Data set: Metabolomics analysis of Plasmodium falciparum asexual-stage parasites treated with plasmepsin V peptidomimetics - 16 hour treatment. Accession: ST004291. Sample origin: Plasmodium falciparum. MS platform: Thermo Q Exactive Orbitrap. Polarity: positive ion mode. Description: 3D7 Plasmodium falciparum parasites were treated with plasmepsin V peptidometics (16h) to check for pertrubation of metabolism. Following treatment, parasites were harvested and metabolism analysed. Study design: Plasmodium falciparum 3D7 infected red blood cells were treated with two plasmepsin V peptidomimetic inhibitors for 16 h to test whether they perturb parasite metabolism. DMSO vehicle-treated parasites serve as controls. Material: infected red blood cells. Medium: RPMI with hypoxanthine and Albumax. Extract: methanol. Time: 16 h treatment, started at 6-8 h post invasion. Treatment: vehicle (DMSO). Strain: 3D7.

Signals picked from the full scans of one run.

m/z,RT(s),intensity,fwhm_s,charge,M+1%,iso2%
350.783,961,6.9e4,13,-,-,-
756.578,961,5.9e4,10,1,73,100
591.635,961,4.1e4,8,-,-,-
588.649,961,3.6e4,12,-,-,-
571.661,961,3.3e4,8,-,-,-
484.717,962,1.5e5,15,-,-,-
544.739,962,8.7e4,10,-,-,-
658.605,962,6.9e4,8,-,-,-
408.806,962,6.1e4,8,-,-,-
930.465,962,4.9e4,7,-,-,-
506.782,962,4.7e4,7,-,-,-
388.739,962,4.2e4,17,-,-,-
932.463,962,3.9e4,7,-,-,-
794.537,962,3.9e4,11,-,-,-
856.536,962,3.6e4,11,-,-,-
348.784,963,2.7e5,15,-,-,-
176.893,963,1.8e5,17,-,-,-
522.672,963,7.7e4,10,-,-,-
548.697,963,5.1e4,9,-,-,-
718.623,963,5.0e4,10,-,-,-
284.222,963,4.7e4,15,-,-,-
314.806,963,4.2e4,19,-,-,-
584.677,963,3.7e4,9,-,-,-
720.615,963,3.7e4,5,-,-,-
308.772,963,3.5e4,24,-,-,-
776.552,963,3.5e4,9,-,-,-
655.616,963,3.5e4,14,-,-,-
623.624,963,3.5e4,7,-,-,-
722.587,964,5.3e4,15,-,-,-
610.613,964,4.0e4,9,-,-,-
590.638,964,3.9e4,5,-,-,-
412.795,964,3.3e4,8,-,-,-
386.740,965,1.2e5,22,-,-,-
822.544,965,5.2e4,14,-,-,-
724.573,965,4.7e4,18,-,-,-
308.568,965,3.6e4,6,-,-,-
448.739,966,7.1e4,24,-,-,-
104.070,966,5.9e4,24,-,-,-
486.694,966,3.9e4,12,-,-,-
304.248,966,3.7e4,5,-,-,-
784.583,966,3.7e4,14,-,-,-
820.558,966,3.4e4,11,-,-,-
688.603,967,5.7e4,16,-,-,-
447.068,967,4.4e4,8,-,-,-
195.065,967,4.3e4,26,-,-,-
748.608,968,5.6e4,22,-,-,-
824.535,968,5.5e4,12,-,-,-
737.585,968,4.2e4,6,-,-,-
310.243,968,3.5e4,3,-,-,-
786.565,969,8.6e4,37,1,29,-
586.652,969,7.6e4,28,-,-,-
300.204,969,6.4e4,20,-,-,-
600.660,969,5.0e4,13,-,-,-
424.695,969,5.0e4,21,-,-,-
212.128,970,4.6e4,16,-,-,-
613.671,970,4.3e4,6,-,-,-
234.840,971,4.2e4,13,-,-,-
340.342,971,4.1e4,7,-,-,-
227.138,971,3.7e4,11,-,-,-
686.609,972,5.6e4,26,-,-,-
329.004,973,7.4e4,21,-,-,-
430.627,973,4.2e4,19,-,-,-
514.717,973,3.8e4,14,-,-,-
599.665,973,3.6e4,5,-,-,-
750.592,974,7.1e4,49,-,-,-
788.561,974,6.5e4,16,-,-,-
273.037,974,5.0e4,14,-,-,-
886.520,974,4.6e4,16,-,-,-
390.717,975,3.8e4,8,-,-,-
398.324,975,3.8e4,11,-,-,-
888.514,976,5.0e4,12,-,-,-
769.574,976,4.0e4,3,-,-,-
681.632,976,3.6e4,25,-,-,-
512.721,977,6.7e4,58,-,-,-
290.145,977,3.6e4,13,-,-,-
632.650,978,3.9e4,4,-,-,-
497.337,978,3.8e4,5,-,-,-
850.547,978,7.6e4,12,-,-,-
194.084,978,4.9e4,27,-,-,-
595.686,978,4.1e4,8,-,-,-
462.850,978,3.7e4,12,-,-,-
732.607,979,4.8e4,14,-,-,-
763.605,979,4.1e4,17,-,-,-
212.116,979,3.9e4,16,-,-,-
651.634,979,3.5e4,7,-,-,-
227.132,979,3.4e4,9,-,-,-
814.583,980,7.2e4,41,-,-,-
612.675,980,7.2e4,42,-,-,-
453.410,980,5.4e4,9,-,-,-
227.199,980,4.7e4,25,-,-,-
340.717,980,3.6e4,16,-,-,-
713.629,980,3.4e4,25,-,-,-
309.058,981,1.5e5,14,-,-,-
227.138,981,3.8e4,11,-,-,-
714.627,982,7.5e4,42,-,-,-
370.753,982,4.0e4,19,-,-,-
453.258,982,3.6e4,7,-,-,-
538.744,983,7.2e4,43,-,-,-
650.634,983,5.4e4,26,-,-,-
631.654,983,4.0e4,18,-,-,-
